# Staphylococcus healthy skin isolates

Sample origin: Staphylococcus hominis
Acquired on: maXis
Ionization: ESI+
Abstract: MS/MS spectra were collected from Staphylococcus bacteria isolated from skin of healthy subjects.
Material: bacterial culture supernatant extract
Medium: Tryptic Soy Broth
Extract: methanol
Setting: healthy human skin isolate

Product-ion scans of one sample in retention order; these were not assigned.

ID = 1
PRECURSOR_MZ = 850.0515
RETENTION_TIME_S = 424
> [245.9486]=121
> [251.9109]=161
> [328.9670]=211
> [342.9527]=121
> [362.9140]=112
> [451.9618]=265
> [471.9675]=117
> [676.0030]=155
> [773.3475]=128
> [808.0093]=1000
> [808.9468]=164
> [809.0048]=168
> [810.0333]=128
> [850.0543]=231
$$$$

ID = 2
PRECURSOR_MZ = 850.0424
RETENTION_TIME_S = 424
> [227.9199]=83
> [246.9286]=78
> [248.8054]=92
> [297.9277]=93
> [451.9045]=104
> [487.9036]=81
> [676.9680]=109
> [693.9854]=90
> [695.3062]=85
> [753.7412]=81
> [807.9071]=204
> [807.9912]=1000
> [809.0034]=366
> [831.1932]=93
$$$$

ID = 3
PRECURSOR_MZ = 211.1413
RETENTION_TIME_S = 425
> [98.0626]=214
> [149.0660]=112
> [153.1263]=96
> [183.1407]=57
> [211.1410]=1000
$$$$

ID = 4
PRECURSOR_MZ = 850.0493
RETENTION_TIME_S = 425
> [276.9752]=138
> [359.9401]=154
> [393.8640]=123
> [411.9493]=134
> [431.9669]=107
> [543.9443]=169
> [655.2695]=128
> [655.9899]=142
> [675.9271]=171
> [675.9918]=198
> [807.8110]=123
> [807.9954]=1000
> [809.0306]=257
> [850.0467]=667
$$$$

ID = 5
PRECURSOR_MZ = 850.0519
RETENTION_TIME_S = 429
> [154.9887]=166
> [175.9873]=149
> [194.0555]=135
> [197.1104]=160
> [248.9127]=149
> [299.9120]=120
> [406.7874]=132
> [471.9608]=195
> [591.9890]=123
> [675.9797]=232
> [807.9927]=1000
> [808.0768]=169
> [809.0162]=524
> [850.0469]=278
$$$$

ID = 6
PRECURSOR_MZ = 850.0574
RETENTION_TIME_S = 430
> [166.9263]=264
> [227.9243]=293
> [231.0688]=240
> [378.3216]=183
> [389.9392]=167
> [409.9525]=183
> [451.9512]=211
> [523.9471]=329
> [675.9757]=406
> [807.8538]=215
> [808.0004]=1000
> [808.9388]=183
> [808.9977]=484
> [850.0452]=683
$$$$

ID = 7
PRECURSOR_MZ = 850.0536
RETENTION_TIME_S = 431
> [87.0476]=146
> [164.9393]=88
> [227.9378]=141
> [237.9412]=94
> [249.9047]=110
> [310.9774]=103
> [451.9884]=101
> [479.3246]=94
> [583.9931]=93
> [675.9683]=258
> [808.0078]=1000
> [809.0035]=105
> [848.4802]=101
> [850.0582]=333
$$$$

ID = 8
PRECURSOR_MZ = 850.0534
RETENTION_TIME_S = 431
> [155.9803]=114
> [227.9314]=99
> [256.9594]=106
> [267.0690]=102
> [345.9420]=111
> [422.0002]=124
> [520.2146]=102
> [523.1264]=119
> [549.4092]=119
> [583.9672]=111
> [656.0079]=124
> [675.9645]=129
> [807.9991]=1000
> [808.9468]=121
$$$$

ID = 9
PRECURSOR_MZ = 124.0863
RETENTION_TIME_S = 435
> [115.9587]=147
> [116.9748]=255
> [124.0861]=1000
$$$$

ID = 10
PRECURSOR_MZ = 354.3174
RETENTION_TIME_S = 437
> [121.0670]=216
> [230.1330]=324
> [232.1427]=211
> [239.1009]=238
> [313.3033]=330
> [331.2983]=1000
> [332.3003]=151
> [354.3185]=811
$$$$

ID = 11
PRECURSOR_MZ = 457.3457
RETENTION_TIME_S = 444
> [138.9091]=52
> [162.9061]=72
> [164.9310]=108
> [222.8856]=92
> [356.7535]=84
> [391.1616]=48
> [423.3484]=82
> [455.3186]=160
> [455.3341]=168
> [457.3435]=1000
$$$$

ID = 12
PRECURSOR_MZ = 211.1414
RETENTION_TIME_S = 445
> [155.1594]=74
> [165.1415]=100
> [169.0621]=77
> [169.0978]=107
> [183.1122]=102
> [183.1618]=149
> [211.1392]=1000
$$$$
